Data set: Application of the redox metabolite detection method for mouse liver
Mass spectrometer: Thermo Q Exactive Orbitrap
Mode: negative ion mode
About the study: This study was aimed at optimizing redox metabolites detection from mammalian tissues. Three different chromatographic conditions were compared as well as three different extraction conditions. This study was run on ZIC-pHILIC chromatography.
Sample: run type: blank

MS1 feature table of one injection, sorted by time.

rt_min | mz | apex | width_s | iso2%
16.06 | 161.036 | 1.8e4 | 14 | -
16.06 | 176.942 | 1.7e4 | 18 | -
16.06 | 247.912 | 1.7e4 | 12 | -
16.09 | 354.879 | 4.0e4 | 3 | -
16.09 | 304.918 | 2.0e4 | 9 | -
16.09 | 192.911 | 1.9e4 | 26 | -
16.09 | 134.047 | 1.7e4 | 12 | -
16.11 | 201.077 | 1.8e4 | 8 | -
16.11 | 96.985 | 1.8e4 | 23 | -
16.11 | 90.934 | 1.8e4 | 26 | -
16.11 | 396.853 | 1.7e4 | 17 | -
16.11 | 272.922 | 1.6e4 | 8 | -
16.14 | 96.977 | 5.4e4 | 8 | -
16.14 | 223.076 | 2.4e4 | 8 | -
16.14 | 112.040 | 2.3e4 | 78 | -
16.14 | 267.233 | 2.0e4 | 5 | -
16.14 | 242.221 | 1.7e4 | 9 | -
16.14 | 336.868 | 1.6e4 | 9 | -
16.16 | 308.883 | 3.5e4 | 6 | -
16.16 | 123.009 | 2.2e4 | 57 | -
16.16 | 167.108 | 2.0e4 | 6 | -
16.16 | 97.030 | 1.8e4 | 14 | -
16.16 | 94.030 | 1.6e4 | 27 | -
16.16 | 162.020 | 1.6e4 | 8 | -
16.19 | 624.971 | 2.9e4 | 6 | -
16.19 | 524.975 | 2.6e4 | 12 | -
16.19 | 172.106 | 1.7e4 | 24 | -
16.19 | 227.129 | 1.6e4 | 5 | -
16.19 | 127.015 | 1.6e4 | 8 | -
16.19 | 408.856 | 1.6e4 | 9 | -
16.21 | 355.878 | 2.4e4 | 15 | -
16.21 | 211.145 | 2.0e4 | 15 | -
16.21 | 121.041 | 1.6e4 | 8 | -
16.21 | 225.186 | 1.6e4 | 5 | -
16.24 | 514.285 | 5.3e4 | 14 | -
16.24 | 96.977 | 4.7e4 | 5 | -
16.24 | 224.060 | 2.7e4 | 6 | -
16.24 | 96.960 | 2.7e4 | 56 | -
16.24 | 196.936 | 2.3e4 | 32 | -
16.24 | 120.045 | 2.0e4 | 21 | -
16.24 | 139.015 | 1.7e4 | 18 | -
16.24 | 424.982 | 1.7e4 | 8 | -
16.27 | 93.018 | 2.6e4 | 24 | -
16.27 | 128.997 | 2.3e4 | 17 | -
16.27 | 207.139 | 1.9e4 | 9 | -
16.27 | 140.035 | 1.8e4 | 21 | -
16.27 | 336.889 | 1.8e4 | 5 | -
16.29 | 138.942 | 3.0e4 | 104 | -
16.29 | 96.988 | 1.8e4 | 47 | -
16.29 | 125.024 | 1.7e4 | 33 | -
16.32 | 134.973 | 1.9e4 | 48 | -
16.32 | 221.118 | 1.8e4 | 12 | -
16.32 | 266.151 | 1.7e4 | 5 | -
16.34 | 96.977 | 4.6e4 | 8 | -
16.34 | 97.029 | 1.8e4 | 11 | -
16.34 | 306.985 | 1.7e4 | 18 | -
16.37 | 197.082 | 1.6e4 | 20 | -
16.37 | 269.212 | 1.6e4 | 6 | -
16.37 | 132.982 | 1.6e4 | 20 | -
16.39 | 522.806 | 3.3e4 | 5 | -
16.39 | 372.861 | 2.6e4 | 8 | -
16.39 | 178.934 | 2.2e4 | 12 | -
16.39 | 161.046 | 1.8e4 | 6 | -
16.39 | 126.020 | 1.7e4 | 9 | -
16.42 | 114.020 | 2.7e4 | 54 | -
16.42 | 213.150 | 2.4e4 | 15 | -
16.42 | 112.999 | 1.9e4 | 20 | -
16.42 | 183.139 | 1.7e4 | 8 | -
16.44 | 96.977 | 4.5e4 | 5 | -
16.44 | 130.087 | 2.1e4 | 91 | -
16.44 | 176.942 | 1.8e4 | 17 | -
16.44 | 296.883 | 1.6e4 | 14 | -
16.47 | 99.009 | 5.7e4 | 6 | -
16.47 | 482.824 | 2.7e4 | 9 | -
16.47 | 149.010 | 2.3e4 | 33 | -
16.47 | 196.936 | 1.7e4 | 11 | -
16.47 | 107.934 | 1.6e4 | 9 | -
16.49 | 116.080 | 3.2e4 | 97 | -
16.49 | 352.866 | 2.5e4 | 5 | -
16.49 | 414.847 | 2.4e4 | 9 | -
16.49 | 174.955 | 2.1e4 | 6 | -
16.49 | 187.134 | 1.9e4 | 8 | -
16.49 | 336.869 | 1.8e4 | 6 | -
16.52 | 163.077 | 2.4e4 | 80 | -
16.52 | 181.087 | 2.1e4 | 17 | -
16.52 | 123.045 | 2.0e4 | 21 | -
16.52 | 340.204 | 1.8e4 | 9 | -
16.52 | 516.789 | 1.6e4 | 3 | -
16.54 | 405.847 | 2.1e4 | 12 | -
16.54 | 128.997 | 2.0e4 | 12 | -
16.54 | 101.981 | 1.7e4 | 6 | -
16.54 | 242.176 | 1.6e4 | 12 | -
16.57 | 96.977 | 4.7e4 | 8 | -
16.57 | 72.970 | 2.1e4 | 26 | -
16.59 | 123.009 | 2.3e4 | 12 | -
16.59 | 161.046 | 2.0e4 | 15 | -
16.59 | 162.092 | 1.7e4 | 9 | -
16.59 | 425.844 | 1.7e4 | 3 | -
16.59 | 304.918 | 1.6e4 | 21 | -
16.59 | 524.830 | 1.6e4 | 8 | -
